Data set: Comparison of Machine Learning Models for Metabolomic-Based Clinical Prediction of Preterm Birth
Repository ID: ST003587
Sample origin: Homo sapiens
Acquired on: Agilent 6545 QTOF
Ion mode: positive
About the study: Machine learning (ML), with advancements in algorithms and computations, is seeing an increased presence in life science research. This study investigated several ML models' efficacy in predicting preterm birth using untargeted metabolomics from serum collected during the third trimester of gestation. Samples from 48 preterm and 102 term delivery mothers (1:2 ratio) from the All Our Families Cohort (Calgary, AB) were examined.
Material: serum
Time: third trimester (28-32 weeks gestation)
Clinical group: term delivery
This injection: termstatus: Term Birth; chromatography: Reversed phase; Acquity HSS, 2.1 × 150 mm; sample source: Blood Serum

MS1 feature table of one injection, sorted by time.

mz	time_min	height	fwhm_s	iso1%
364.724	4.20	5.6e2	12	-
372.498	4.21	6.8e2	3	74
197.115	4.21	2.5e3	5	-
231.099	4.21	6.0e2	5	-
193.143	4.22	3.8e3	6	9
116.550	4.22	9.0e2	5	-
117.091	4.22	7.8e2	5	-
191.029	4.22	7.4e2	4	-
345.082	4.22	7.0e2	6	-
213.012	4.22	6.1e2	4	-
294.085	4.23	8.4e2	6	-
301.095	4.23	8.9e2	3	-
610.320	4.23	8.9e2	6	36
420.836	4.23	8.1e2	3	60
778.445	4.23	7.0e2	13	-
407.188	4.23	6.8e2	4	-
811.456	4.24	3.7e3	11	-
653.369	4.24	2.1e3	18	32
148.562	4.24	1.5e3	3	-
627.353	4.24	1.0e3	23	-
622.763	4.24	9.4e2	3	60
659.361	4.24	6.7e2	6	-
538.299	4.24	5.7e2	10	-
429.140	4.24	5.0e2	6	-
252.121	4.24	4.9e2	3	-
415.512	4.25	3.3e3	3	48
614.781	4.25	2.9e3	3	57
123.081	4.25	2.4e3	4	12
402.863	4.25	1.3e3	2	63
311.886	4.25	1.2e3	4	-
364.222	4.25	1.1e3	13	-
513.303	4.25	9.7e2	3	-
287.145	4.25	9.2e2	4	-
136.562	4.25	8.4e2	7	-
129.091	4.25	7.5e2	3	-
625.771	4.25	6.6e2	3	77
670.377	4.25	2.6e3	13	36
217.098	4.25	1.3e3	3	-
353.490	4.25	8.6e2	3	82
312.137	4.25	8.0e2	4	-
521.749	4.25	7.9e2	4	46
797.440	4.25	7.2e2	5	40
166.086	4.25	5.7e2	4	-
908.507	4.25	5.0e2	12	-
361.152	4.26	3.2e3	5	14
751.429	4.26	2.7e3	11	-
229.104	4.26	2.4e3	10	-
497.272	4.26	1.8e3	22	-
812.458	4.26	1.4e3	11	-
347.900	4.26	2.2e3	3	-
635.351	4.26	2.2e3	6	42
348.150	4.26	1.5e3	4	-
694.790	4.26	1.3e3	3	63
950.518	4.26	8.9e2	12	-
450.880	4.27	2.4e3	3	79
434.518	4.27	1.2e3	3	75
727.436	4.27	8.6e2	11	-
697.797	4.27	8.5e2	3	86
351.892	4.27	5.6e2	2	-
463.529	4.27	3.3e3	4	67
253.141	4.27	1.1e3	4	-
468.853	4.27	9.5e2	3	57
326.141	4.27	8.3e2	3	-
714.402	4.27	7.3e2	13	-
203.139	4.28	2.9e3	3	-
303.156	4.28	1.7e3	3	-
643.291	4.28	1.2e3	3	61
555.313	4.28	6.8e2	23	-
326.391	4.28	6.7e2	2	-
520.228	4.28	6.5e2	4	89
348.400	4.28	6.5e2	4	-
421.869	4.28	6.3e2	4	74
258.170	4.28	6.1e2	4	-
233.125	4.28	5.6e2	4	-
768.848	4.28	1.9e3	3	76
765.416	4.28	1.8e3	8	39
177.052	4.28	1.1e3	4	-
723.403	4.28	1.1e3	11	48
752.433	4.28	6.7e2	11	-
372.219	4.28	6.7e2	8	69
162.127	4.28	5.8e2	3	-
571.308	4.28	5.2e2	11	-
210.044	4.28	5.1e2	7	-
269.099	4.28	5.0e2	7	-
169.086	4.29	1.6e3	6	-
208.095	4.29	1.4e3	3	-
207.063	4.29	1.0e3	22	-
512.901	4.29	5.8e2	4	77
889.513	4.29	5.7e2	9	-
205.084	4.29	5.7e2	3	-
951.520	4.29	5.1e2	12	-
186.149	4.30	3.5e3	3	-
314.217	4.30	2.1e3	3	-
245.135	4.30	2.1e3	4	-
297.189	4.30	8.7e2	3	-
668.362	4.30	8.6e2	9	50
615.335	4.30	6.9e2	11	-
179.155	4.30	6.1e2	3	-
191.068	4.30	3.3e3	4	8
705.393	4.30	2.1e3	11	41
273.130	4.30	1.3e3	3	-
135.080	4.30	8.2e2	3	-
513.268	4.30	5.3e2	13	-
498.275	4.30	5.0e2	26	-
194.115	4.31	2.3e3	3	-
712.387	4.31	1.2e3	8	39
737.419	4.31	2.8e3	14	39
170.096	4.31	5.6e2	5	-
363.198	4.32	3.7e3	3	-
552.314	4.32	1.8e3	5	-
432.279	4.32	1.6e3	3	27
574.357	4.32	6.4e2	6	-
451.216	4.32	6.3e2	7	-
224.126	4.32	1.0e3	6	-
456.248	4.33	1.8e3	4	23
400.220	4.33	1.2e3	14	-
254.174	4.33	5.3e2	3	-
635.847	4.33	5.6e2	8	-
196.050	4.34	2.9e3	3	-
922.523	4.34	2.9e3	6	46
781.444	4.34	2.2e3	15	40
386.204	4.34	1.2e3	4	20
125.071	4.34	9.6e2	3	-
198.047	4.34	9.1e2	3	-
755.311	4.34	1.5e3	3	65
165.102	4.34	1.4e3	3	-
507.196	4.34	1.4e3	3	60
876.485	4.34	1.3e3	13	42
214.105	4.34	1.3e3	3	-
380.649	4.34	8.3e2	3	-
763.294	4.34	7.7e2	3	65
760.288	4.34	6.8e2	3	53
825.469	4.34	6.0e2	18	-
376.656	4.35	3.6e3	3	26
376.907	4.35	2.2e3	4	-
752.303	4.35	1.9e3	3	72
496.550	4.35	8.3e2	3	79
420.258	4.35	5.9e2	13	-
766.301	4.35	5.8e2	4	77
380.900	4.35	5.1e2	3	-
746.419	4.36	1.3e3	10	-
779.432	4.36	7.6e2	18	-
506.860	4.36	4.8e2	3	-
247.141	4.36	1.3e3	4	-
430.747	4.36	5.3e2	10	-
817.463	4.36	5.0e2	19	-
862.496	4.37	2.2e3	11	-
114.091	4.37	1.4e3	4	-
273.095	4.37	5.6e2	5	-
490.225	4.37	5.0e2	3	-
139.075	4.37	1.9e3	6	-
620.340	4.37	9.2e2	15	-
583.309	4.37	8.1e2	7	-
441.738	4.37	5.7e2	14	-
217.098	4.38	6.7e2	3	-
111.080	4.38	5.6e2	6	-
248.126	4.38	1.8e3	3	-
419.756	4.38	1.2e3	12	-
823.455	4.38	7.3e2	15	43
987.556	4.38	6.4e2	19	-
123.091	4.38	5.6e2	17	-
863.500	4.38	4.8e2	17	-
303.141	4.39	2.4e3	7	-
166.122	4.39	1.7e3	3	-
816.460	4.39	1.1e3	13	-
246.023	4.39	6.2e2	3	-
333.150	4.39	5.0e2	5	-
293.084	4.39	1.8e3	4	-
227.088	4.39	1.2e3	4	-
721.388	4.39	7.4e2	6	46
173.108	4.40	1.4e3	4	-
478.309	4.40	9.7e2	8	-
377.176	4.40	8.3e2	4	-
506.779	4.40	5.1e2	12	-
235.070	4.41	1.4e3	3	-
161.058	4.41	5.7e2	5	-
330.227	4.41	5.8e2	6	-
237.068	4.41	5.2e2	3	-
427.754	4.42	6.7e2	10	-
505.871	4.42	4.9e2	3	79
739.329	4.42	1.5e3	3	80
361.182	4.42	1.1e3	3	-
849.489	4.42	6.9e2	31	-
380.254	4.42	6.5e2	3	-
528.289	4.42	4.9e2	25	-
169.120	4.43	1.2e3	3	-
69.070	4.43	8.8e2	3	-
231.090	4.43	8.6e2	3	-
252.066	4.43	5.0e2	3	-
183.101	4.43	1.5e3	5	-
192.099	4.43	1.4e3	5	-
303.167	4.43	9.6e2	13	-
109.101	4.43	9.2e2	6	-
609.789	4.43	8.5e2	3	59
225.074	4.44	1.8e3	5	-
989.565	4.44	3.1e3	14	44
663.382	4.44	9.4e2	8	-
506.277	4.44	8.9e2	13	-
747.420	4.44	8.1e2	11	-
666.381	4.44	6.6e2	18	-
181.085	4.44	5.9e2	12	-
497.774	4.45	7.4e2	9	-
749.381	4.45	6.5e2	3	-
90.008	4.46	9.1e2	150	-
283.114	4.46	9.1e2	8	-
486.281	4.46	8.8e2	13	62
193.084	4.46	2.8e3	5	10
253.152	4.46	7.2e2	3	-
242.150	4.46	6.1e2	4	-
204.100	4.46	5.9e2	5	-
433.280	4.46	5.3e2	5	-
257.099	4.47	1.7e3	4	-
258.131	4.47	1.6e3	7	-
476.303	4.47	1.4e3	4	-
475.792	4.47	7.0e2	10	-
251.088	4.47	6.1e2	6	-
514.306	4.47	1.5e3	11	-
892.512	4.47	1.3e3	16	52
219.062	4.47	6.2e2	5	-
608.340	4.48	1.9e3	22	-
285.130	4.48	1.4e3	4	-
222.110	4.48	8.0e2	3	-
155.107	4.48	6.3e2	5	-
511.287	4.48	1.0e3	20	-
212.118	4.48	7.2e2	3	-
126.091	4.48	7.1e2	4	-
494.274	4.48	5.4e2	12	-
101.060	4.48	5.4e2	8	-
412.219	4.48	5.3e2	15	-
832.458	4.48	5.1e2	4	-
874.502	4.49	3.4e3	15	49
475.291	4.49	1.2e3	13	-
848.487	4.49	1.6e3	23	-
286.200	4.49	8.1e2	3	-
483.285	4.49	6.9e2	7	52
407.224	4.50	1.9e3	4	21
179.068	4.50	1.3e3	5	-
341.216	4.50	1.2e3	4	-
190.086	4.50	5.7e2	3	-
331.171	4.50	5.1e2	5	-
175.074	4.50	1.6e3	3	-
185.128	4.50	1.3e3	4	-
344.194	4.50	1.2e3	4	-
927.528	4.50	6.6e2	14	64
240.180	4.50	6.1e2	3	-
505.271	4.50	5.9e2	15	-
258.242	4.51	8.6e2	3	-
175.131	4.51	5.8e2	7	-
153.091	4.51	5.3e2	20	-
552.806	4.52	1.3e3	12	-
552.313	4.52	5.6e2	5	-
156.081	4.52	2.5e3	4	-
561.811	4.52	1.0e3	11	62
186.112	4.52	4.9e2	4	-
694.379	4.53	6.3e2	10	-
936.536	4.53	5.3e2	17	-
553.308	4.53	9.8e2	13	47
541.815	4.53	7.7e2	11	-
191.029	4.53	7.4e2	3	-
531.325	4.53	7.1e2	13	-
420.294	4.53	5.0e2	4	-
192.100	4.54	2.9e3	3	10
260.155	4.54	8.0e2	10	-
731.408	4.54	7.3e2	15	-
777.448	4.54	6.1e2	23	47
774.449	4.54	6.0e2	15	-
229.105	4.55	3.7e3	4	13
985.570	4.55	2.1e3	16	53
166.086	4.55	1.6e3	4	-
959.555	4.55	1.0e3	24	-
857.487	4.55	7.9e2	10	83
617.847	4.55	7.1e2	13	-
170.118	4.55	8.2e2	5	-
476.268	4.55	5.4e2	14	56
289.159	4.55	5.2e2	3	-
210.110	4.56	2.0e3	3	-
230.139	4.56	5.1e2	6	-
386.204	4.57	3.6e3	3	21
248.126	4.57	3.4e3	3	16
269.099	4.57	1.4e3	4	-
253.141	4.57	1.3e3	6	-
249.109	4.57	8.0e2	3	-
609.344	4.57	7.2e2	20	-
226.144	4.57	5.9e2	2	-
213.073	4.57	5.5e2	4	-
560.806	4.57	5.3e2	20	78
152.070	4.57	5.0e2	5	-
294.691	4.58	1.3e3	4	42
530.824	4.58	1.2e3	11	-
617.345	4.58	1.2e3	11	34
313.664	4.58	8.3e2	5	49
616.341	4.58	6.3e2	21	61
224.128	4.58	1.8e3	3	-
538.821	4.58	5.5e2	13	-
125.096	4.59	5.4e2	6	-
225.110	4.59	3.0e3	4	12
123.081	4.59	1.6e3	5	-
196.096	4.59	1.3e3	3	-
217.143	4.59	9.8e2	3	-
608.842	4.59	9.8e2	12	-
283.164	4.59	6.3e2	4	-
358.209	4.60	2.0e3	4	21
586.358	4.60	1.0e3	12	74
323.122	4.60	7.8e2	4	-
605.341	4.60	5.7e2	15	-
121.101	4.60	5.4e2	5	-
597.850	4.60	5.1e2	12	-
520.331	4.60	7.7e2	3	-
237.160	4.61	8.9e2	3	-
212.072	4.61	8.5e2	3	-
402.235	4.62	2.0e3	4	20
199.131	4.62	1.8e3	3	-
347.167	4.62	1.6e3	7	-
481.276	4.62	8.7e2	4	-
209.078	4.62	2.0e3	6	-
111.080	4.62	6.8e2	7	-
118.051	4.62	6.2e2	4	-
150.089	4.63	2.9e3	4	-
58.065	4.63	1.8e3	4	-
174.092	4.63	1.6e3	3	19
143.060	4.63	7.3e2	5	-
239.070	4.63	2.5e3	4	-
211.143	4.63	2.2e3	3	-
138.062	4.63	1.9e3	4	-
193.079	4.63	1.6e3	4	-
104.044	4.63	1.0e3	4	-
245.087	4.63	6.8e2	5	-
337.211	4.63	6.0e2	4	-
265.104	4.64	1.3e3	6	-
451.250	4.64	9.1e2	5	-
931.545	4.64	6.1e2	15	-
139.075	4.65	1.2e3	4	-
672.879	4.65	1.0e3	12	-
97.065	4.65	8.5e2	11	-
135.080	4.65	6.2e2	5	-
241.141	4.65	5.1e2	3	-
842.476	4.65	5.5e2	15	-
805.449	4.65	5.2e2	16	-
192.101	4.66	1.2e3	4	-
234.123	4.66	9.1e2	4	-
137.096	4.66	8.0e2	6	-
663.874	4.67	1.0e3	13	102
469.277	4.67	1.0e3	6	29
129.091	4.67	7.6e2	4	-
615.346	4.67	5.2e2	23	-
263.125	4.67	5.0e2	3	-
120.531	4.67	4.8e2	3	-
307.099	4.67	6.5e2	4	-
385.242	4.68	1.1e3	3	-
641.892	4.68	7.4e2	11	84
205.044	4.68	5.9e2	3	-
679.389	4.68	5.4e2	7	-
212.098	4.68	5.1e2	11	-
609.308	4.68	4.8e2	3	-
930.547	4.68	2.3e3	12	-
183.063	4.68	1.4e3	3	-
233.115	4.68	1.2e3	4	-
652.883	4.68	5.5e2	14	-
400.220	4.68	5.5e2	4	-
689.398	4.69	5.2e2	8	-
622.355	4.69	8.1e2	21	57
286.237	4.70	2.3e3	3	21
420.294	4.70	9.1e2	3	-
531.801	4.70	6.1e2	9	-
217.143	4.70	1.8e3	3	-
261.156	4.70	1.5e3	3	-
699.441	4.70	1.3e3	8	40
728.413	4.70	1.2e3	10	-
189.051	4.70	6.8e2	4	-
244.085	4.70	6.3e2	4	-
143.036	4.70	5.4e2	3	-
697.927	4.70	5.3e2	12	-
285.006	4.70	5.2e2	3	-
694.892	4.70	5.2e2	16	-
163.549	4.71	1.7e3	3	21
350.225	4.71	1.4e3	10	38
169.086	4.71	1.2e3	4	-
143.118	4.71	9.1e2	3	-
673.381	4.71	7.7e2	14	53
291.081	4.71	6.4e2	3	-
727.909	4.71	5.9e2	7	-
471.737	4.71	5.9e2	3	-
283.007	4.71	5.4e2	3	-
211.058	4.71	5.1e2	4	-
283.151	4.71	2.0e3	6	-
719.409	4.71	1.6e3	20	74
775.444	4.71	1.2e3	13	35
250.143	4.71	7.8e2	3	-
671.874	4.71	6.5e2	7	-
369.198	4.71	5.9e2	11	-
289.102	4.71	5.7e2	4	-
783.444	4.71	5.6e2	13	-
679.886	4.71	5.0e2	12	-
728.915	4.72	8.8e2	9	-
112.533	4.72	7.0e2	3	-
223.110	4.72	6.9e2	3	-
211.131	4.73	1.2e3	4	-
784.449	4.73	1.2e3	11	48
727.410	4.73	7.3e2	19	-
695.394	4.73	5.2e2	22	-
